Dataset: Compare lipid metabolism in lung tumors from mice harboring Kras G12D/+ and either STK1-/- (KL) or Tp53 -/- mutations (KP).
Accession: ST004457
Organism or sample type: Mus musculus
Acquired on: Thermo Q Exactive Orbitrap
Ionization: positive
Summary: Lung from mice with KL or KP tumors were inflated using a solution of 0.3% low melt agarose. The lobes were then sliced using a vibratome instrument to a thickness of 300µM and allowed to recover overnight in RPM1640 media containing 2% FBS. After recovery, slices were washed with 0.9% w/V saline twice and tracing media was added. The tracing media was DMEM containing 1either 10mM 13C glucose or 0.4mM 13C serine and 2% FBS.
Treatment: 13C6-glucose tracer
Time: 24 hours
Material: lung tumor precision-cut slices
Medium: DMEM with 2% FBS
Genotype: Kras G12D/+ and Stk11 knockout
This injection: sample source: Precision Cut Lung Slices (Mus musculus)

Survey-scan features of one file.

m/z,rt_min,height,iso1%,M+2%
348.289,5.98,1.5e6,23,8
387.329,5.99,1.2e6,11,-
311.258,6.00,7.5e5,28,-
349.273,6.00,7.3e5,23,-
616.463,6.01,3.9e6,31,7
343.154,6.01,1.1e6,20,-
277.237,6.01,1.6e6,15,-
437.373,6.01,1.4e6,27,-
269.247,6.03,1.5e6,19,-
378.263,6.03,1.1e6,23,-
274.274,6.03,9.0e5,17,-
288.253,6.04,1.7e6,16,-
299.258,6.04,1.5e6,-,-
396.332,6.04,7.6e5,13,-
572.436,6.05,4.2e6,28,5
490.293,6.05,2.6e6,23,-
335.165,6.05,1.5e6,19,-
441.368,6.06,6.3e6,28,4
357.147,6.06,9.3e5,-,-
463.350,6.07,1.3e6,27,-
349.237,6.07,8.9e5,23,-
351.289,6.07,8.4e5,22,-
500.417,6.07,7.7e5,30,-
297.242,6.07,7.4e5,-,-
350.305,6.08,5.6e6,25,8
427.364,6.08,1.6e6,25,-
408.308,6.08,3.1e6,22,-
343.227,6.08,2.9e6,22,-
413.229,6.08,7.6e5,21,-
390.297,6.09,2.8e6,23,-
365.209,6.09,1.1e6,23,-
440.267,6.09,1.1e6,23,-
528.410,6.10,4.0e6,27,4
299.269,6.12,7.8e5,17,-
546.308,6.15,2.1e6,24,-
564.319,6.15,9.3e5,25,-
484.384,6.15,3.8e6,24,5
354.300,6.16,8.3e5,22,-
291.253,6.16,7.8e5,17,-
489.298,6.17,2.6e6,20,4
355.224,6.19,2.1e6,19,-
359.221,6.19,1.1e6,27,-
417.336,6.21,1.5e6,28,-
354.230,6.21,8.1e5,18,50
440.358,6.22,3.5e6,21,4
421.232,6.22,1.9e6,18,-
299.161,6.22,9.4e5,14,-
289.154,6.22,1.7e6,15,-
533.336,6.22,9.2e5,24,-
382.295,6.23,2.7e6,23,-
337.273,6.23,2.1e6,22,-
259.154,6.23,1.2e6,13,-
383.204,6.23,1.0e6,20,-
335.125,6.23,7.4e5,24,-
361.222,6.24,4.9e6,19,-
313.143,6.24,2.2e6,20,-
666.397,6.24,7.7e5,37,-
621.303,6.25,8.0e5,33,-
458.292,6.26,2.0e6,20,-
603.292,6.26,1.4e6,32,8
422.287,6.26,1.2e6,24,-
304.289,6.26,1.0e6,17,-
459.354,6.26,1.0e6,25,-
498.285,6.26,9.3e5,24,-
440.282,6.26,8.7e5,29,-
627.292,6.26,8.0e5,38,-
385.273,6.26,7.6e5,29,-
579.292,6.26,7.3e5,30,-
476.303,6.27,1.7e6,24,-
400.305,6.27,7.5e5,-,-
396.332,6.28,2.7e6,19,-
492.308,6.28,1.7e6,26,-
718.530,6.28,8.2e5,42,-
546.282,6.29,9.8e5,25,-
570.282,6.29,9.3e5,27,-
330.264,6.29,7.9e5,16,-
298.347,6.29,6.3e6,23,2
471.318,6.29,4.5e6,25,12
301.141,6.29,3.0e6,19,-
490.290,6.29,1.5e6,24,-
279.159,6.30,6.4e6,18,-
273.185,6.31,3.5e6,18,-
281.247,6.31,8.8e5,-,-
305.247,6.31,8.7e5,18,-
674.504,6.32,1.6e6,33,8
339.289,6.32,1.3e6,21,-
596.355,6.33,3.6e6,28,6
349.180,6.34,1.0e6,-,-
352.305,6.35,1.4e6,14,-
335.279,6.35,1.8e6,17,-
630.478,6.36,2.6e6,32,7
509.287,6.36,2.1e6,25,-
491.276,6.36,1.9e6,28,-
531.269,6.36,9.0e5,24,-
473.266,6.36,7.3e5,25,-
539.276,6.37,1.6e6,32,6
557.287,6.37,1.6e6,26,-
613.381,6.37,8.8e5,34,14
393.308,6.38,6.1e6,24,-
610.371,6.38,4.2e6,30,8
340.284,6.38,8.7e5,-,-
430.375,6.38,7.8e5,23,-
348.289,6.40,5.4e6,23,3
406.292,6.42,1.1e6,20,-
443.359,6.42,7.9e5,24,-
586.452,6.42,3.9e6,31,5
291.253,6.43,2.5e6,15,-
542.324,6.44,1.5e6,31,-
416.336,6.46,3.1e6,21,-
493.300,6.46,1.3e6,-,-
481.351,6.47,1.9e6,32,-
476.334,6.47,1.4e6,-,-
475.331,6.47,1.4e6,-,-
483.358,6.47,1.4e6,18,-
478.341,6.47,1.3e6,-,-
474.328,6.47,1.2e6,-,-
299.305,6.47,1.2e6,-,-
480.348,6.47,1.1e6,-,-
369.319,6.47,1.0e6,-,-
390.297,6.47,1.0e6,25,-
479.345,6.48,2.1e6,-,-
477.338,6.48,1.6e6,-,-
316.283,6.48,8.3e5,15,-
558.302,6.49,2.2e6,23,6
595.285,6.49,1.8e6,24,8
542.426,6.49,4.2e6,31,5
573.303,6.49,3.9e6,26,6
576.313,6.49,9.9e5,28,-
403.247,6.50,9.4e5,-,-
398.326,6.51,5.7e6,26,3
354.336,6.51,4.6e6,22,2
394.329,6.51,4.0e6,25,-
276.289,6.51,2.6e6,17,-
336.326,6.51,1.4e6,22,-
356.246,6.51,1.3e6,20,-
431.395,6.51,1.1e6,30,-
366.300,6.52,7.5e6,23,3
498.282,6.52,1.6e6,24,36
496.330,6.52,1.6e6,-,-
497.333,6.53,3.6e6,-,-
638.402,6.53,1.1e6,27,13
426.261,6.55,8.2e5,21,-
498.399,6.56,3.4e6,26,5
516.306,6.56,3.0e6,27,4
634.452,6.56,7.4e5,36,-
392.279,6.59,3.0e6,23,-
298.274,6.59,8.8e5,27,-
542.324,6.60,4.6e6,30,6
584.473,6.60,1.0e6,29,-
467.276,6.61,7.3e6,24,4
449.266,6.61,3.0e6,22,-
507.269,6.61,2.8e6,24,-
491.307,6.61,1.4e6,-,-
400.272,6.61,1.0e6,-,-
316.283,6.61,8.1e5,-,-
455.286,6.61,8.1e5,20,-
405.228,6.61,7.6e5,23,-
485.287,6.62,7.2e6,24,4
313.273,6.62,4.5e6,21,3
303.289,6.62,3.5e6,18,-
429.379,6.62,3.2e6,23,-
383.246,6.62,2.4e6,19,5
320.316,6.62,2.3e6,17,-
540.447,6.62,2.0e6,30,-
473.296,6.62,1.4e6,20,7
454.373,6.63,3.2e6,23,4
334.310,6.63,1.6e6,25,-
518.324,6.63,1.3e6,27,-
335.294,6.63,1.2e6,-,-
652.418,6.63,1.1e6,32,12
590.426,6.63,8.8e5,33,-
578.345,6.63,7.5e5,33,-
496.420,6.63,3.1e6,27,-
576.377,6.63,1.1e6,34,-
444.299,6.64,3.7e6,22,5
347.315,6.64,3.5e6,22,-
532.351,6.64,3.3e6,24,4
452.394,6.64,3.1e6,25,-
339.289,6.64,2.0e6,23,-
449.254,6.64,1.4e6,22,-
457.350,6.64,7.4e5,21,-
488.325,6.65,5.0e6,22,4
364.342,6.65,4.3e6,25,-
408.368,6.65,3.3e6,22,-
391.341,6.65,1.5e6,22,-
493.280,6.65,8.7e5,-,-
592.360,6.66,1.9e6,32,-
386.326,6.66,1.0e6,23,-
351.298,6.66,9.2e5,-,-
500.276,6.67,2.2e6,26,6
599.319,6.68,9.5e5,30,-
487.355,6.69,2.8e6,26,-
581.308,6.69,1.8e6,29,6
482.324,6.70,2.8e6,24,4
410.347,6.70,2.4e6,18,-
524.298,6.71,2.5e6,25,5
546.399,6.71,1.0e6,32,-
403.232,6.72,2.9e6,23,-
329.159,6.72,1.2e6,17,-
324.289,6.73,2.1e6,22,-
431.395,6.73,1.5e6,21,-
336.326,6.73,8.5e5,23,-
394.329,6.74,5.9e6,24,-
354.336,6.74,5.5e6,22,3
519.316,6.74,1.0e6,22,-
669.443,6.75,1.5e6,38,30
679.477,6.75,1.2e6,66,106
677.470,6.75,9.5e5,-,-
678.474,6.75,7.3e5,-,-
666.433,6.76,4.2e6,34,11
683.490,6.76,1.2e6,67,67
348.289,6.76,5.6e6,-,-
406.292,6.76,1.2e6,23,-
688.416,6.76,9.8e5,42,-
452.277,6.77,5.7e6,23,4
333.242,6.77,9.6e5,20,-
445.308,6.77,7.5e5,25,-
443.359,6.77,7.4e5,23,-
349.293,6.78,2.3e6,13,-
455.287,6.78,1.0e6,23,-
366.321,6.79,1.1e6,23,-
502.373,6.80,9.4e5,34,-
511.303,6.81,2.5e6,27,5
493.292,6.81,2.4e6,-,-
533.284,6.81,1.2e6,22,-
475.281,6.81,8.6e5,30,-
313.321,6.82,2.9e6,-,-
471.379,6.82,7.6e5,28,-
424.342,6.83,4.5e6,24,3
559.324,6.83,2.1e6,28,6
523.349,6.83,7.8e6,24,4
542.321,6.83,3.6e6,23,-
332.320,6.83,1.2e6,19,-
590.321,6.85,1.5e6,29,-
547.349,6.86,4.3e6,23,4
454.329,6.86,3.3e6,23,3
566.321,6.86,2.2e6,31,-
571.349,6.86,1.9e6,27,-
448.342,6.86,1.7e6,31,-
592.350,6.86,1.6e6,26,-
708.408,6.86,1.3e6,34,8
574.339,6.87,3.1e6,28,6
614.332,6.87,7.7e5,33,-
509.337,6.88,2.1e6,25,-
485.334,6.88,1.3e6,22,-
504.306,6.88,1.0e6,24,-
458.347,6.88,7.4e5,-,-
305.268,6.89,1.6e6,17,-
517.330,6.90,3.5e6,25,4
478.293,6.92,3.6e6,24,4
556.442,6.92,1.1e6,29,-
382.262,6.94,1.1e6,20,-
722.423,6.94,1.0e6,-,-
529.302,6.94,9.5e5,-,-
526.292,6.95,5.4e6,32,5
524.274,6.95,1.0e6,28,-
410.266,6.96,1.0e6,20,-
505.302,6.96,8.5e5,27,-
445.308,6.97,4.7e6,22,3
311.294,6.97,2.3e6,21,-
392.279,6.97,1.8e6,25,-
348.274,6.97,1.3e6,15,-
611.499,6.97,8.7e5,35,-
566.478,6.97,8.0e5,30,-
504.334,6.99,3.4e6,25,5
486.323,6.99,3.3e6,26,-
471.379,6.99,1.2e6,23,-
261.242,6.99,1.2e6,15,-
406.308,6.99,1.1e6,-,-
326.378,7.00,6.6e6,23,3
512.415,7.00,1.7e6,28,-
332.320,7.00,1.4e6,22,11
468.313,7.00,1.1e6,25,-
526.315,7.00,9.9e5,27,-
571.349,7.01,5.1e6,24,5
545.332,7.01,1.4e6,26,-
542.321,7.02,7.8e6,29,-
590.321,7.02,4.5e6,29,6
566.321,7.03,5.8e6,28,-
624.386,7.05,1.7e6,33,8
748.439,7.06,8.0e5,28,-
636.386,7.08,5.7e6,31,5
650.402,7.08,5.4e6,33,7
427.364,7.08,3.8e6,21,3
468.389,7.08,2.1e6,27,-
333.278,7.08,1.6e6,26,-
406.271,7.08,9.7e5,-,-
351.289,7.09,1.4e6,24,-
548.274,7.09,1.3e6,30,-
653.411,7.09,9.0e5,35,-
529.302,7.10,2.2e6,27,-
422.323,7.10,1.3e6,-,-
404.355,7.10,9.2e5,26,-
480.344,7.10,8.6e5,38,-
570.355,7.10,8.5e5,33,-
406.361,7.10,7.3e5,35,-
505.302,7.11,2.1e6,21,4
405.263,7.11,1.3e6,14,-
481.302,7.11,1.2e6,26,-
509.382,7.12,2.1e6,-,-
511.389,7.12,2.1e6,36,-
513.396,7.12,1.5e6,17,27
504.365,7.12,1.1e6,-,-
524.274,7.13,1.8e6,-,-
507.376,7.13,1.7e6,-,-
508.379,7.13,1.5e6,-,-
510.386,7.13,1.3e6,-,-
505.369,7.13,1.3e6,-,-
508.339,7.13,1.3e6,26,-
555.387,7.13,1.0e6,22,-
503.361,7.13,9.9e5,-,-
526.312,7.13,8.0e5,-,-
521.331,7.14,2.3e6,25,7
534.295,7.14,1.6e6,-,-
506.372,7.14,1.5e6,-,-
718.428,7.14,1.1e6,44,-
638.402,7.17,1.5e6,34,10
424.363,7.17,2.1e6,22,6
452.277,7.17,1.1e6,29,-
307.333,7.18,2.2e6,22,-
546.355,7.18,1.4e6,26,8
326.305,7.19,2.6e6,-,-
289.323,7.19,1.8e6,22,-
300.289,7.20,3.4e6,19,-
282.279,7.20,3.1e6,19,-
457.302,7.22,2.6e6,18,-
476.274,7.22,8.7e5,27,-
704.411,7.22,7.9e5,40,-
676.418,7.23,6.3e6,32,4
682.428,7.23,2.4e6,35,9
313.273,7.23,1.6e6,19,-
402.357,7.23,1.3e6,25,-
698.400,7.23,8.2e5,34,-
668.413,7.24,2.3e6,35,8
634.369,7.24,2.0e6,30,-
583.370,7.24,1.7e6,28,-
381.335,7.24,7.3e5,34,-
597.386,7.25,4.5e6,28,6
351.229,7.25,3.7e6,23,-
648.384,7.25,3.2e6,31,5
421.340,7.25,1.2e6,25,25
329.247,7.25,1.0e6,24,-
580.493,7.26,1.5e6,37,-
363.310,7.26,1.4e6,22,-
341.305,7.26,1.3e6,20,-
620.485,7.26,9.4e5,33,-
616.358,7.26,7.8e5,34,-
583.323,7.27,6.1e6,28,8
601.334,7.27,3.1e6,32,8
258.279,7.27,3.1e6,19,-
570.355,7.27,3.0e6,33,6
380.336,7.27,1.7e6,-,-
352.320,7.27,1.6e6,22,-
623.316,7.27,1.1e6,32,-
604.344,7.27,9.3e5,25,16
376.318,7.27,8.2e5,22,-
586.333,7.28,2.1e6,24,13
642.397,7.28,1.5e6,33,-
608.392,7.29,9.5e5,32,-
662.402,7.29,8.4e5,40,-
293.247,7.29,7.8e5,-,-
284.331,7.31,1.1e6,-,-
538.314,7.31,8.0e5,-,-
527.317,7.31,1.4e6,21,-
478.329,7.32,1.6e6,-,-
507.375,7.33,5.3e6,-,-
504.365,7.33,2.5e6,-,-
552.329,7.33,1.3e6,24,-
515.313,7.33,1.1e6,51,-
509.382,7.34,6.0e6,50,-
511.389,7.34,6.0e6,33,-
513.396,7.34,4.3e6,15,30
505.369,7.34,3.8e6,-,-
508.379,7.34,3.7e6,-,-
506.372,7.34,3.6e6,-,-
503.361,7.34,2.6e6,-,-
404.315,7.34,1.6e6,28,-
526.313,7.35,4.6e6,-,-
309.242,7.36,1.1e6,25,-
534.295,7.38,2.8e6,-,-
546.355,7.38,2.5e6,33,-
528.307,7.38,2.2e6,28,-
521.331,7.38,4.1e6,27,6
525.364,7.38,3.8e6,24,-
583.503,7.38,7.9e5,-,-
315.174,7.39,1.7e6,30,-
555.387,7.39,1.5e6,-,-
370.331,7.39,1.1e6,23,20
708.444,7.40,2.2e6,37,8
690.433,7.40,2.0e6,39,7
319.284,7.40,1.6e6,26,-
535.298,7.40,8.4e5,-,-
495.309,7.41,7.7e5,-,-
319.299,7.42,1.6e6,24,-
513.318,7.42,1.1e6,29,-
444.368,7.42,8.7e5,38,-
467.336,7.42,7.8e5,41,-
475.297,7.43,2.3e6,27,-
492.324,7.43,1.0e6,36,23
309.349,7.44,2.2e6,20,-
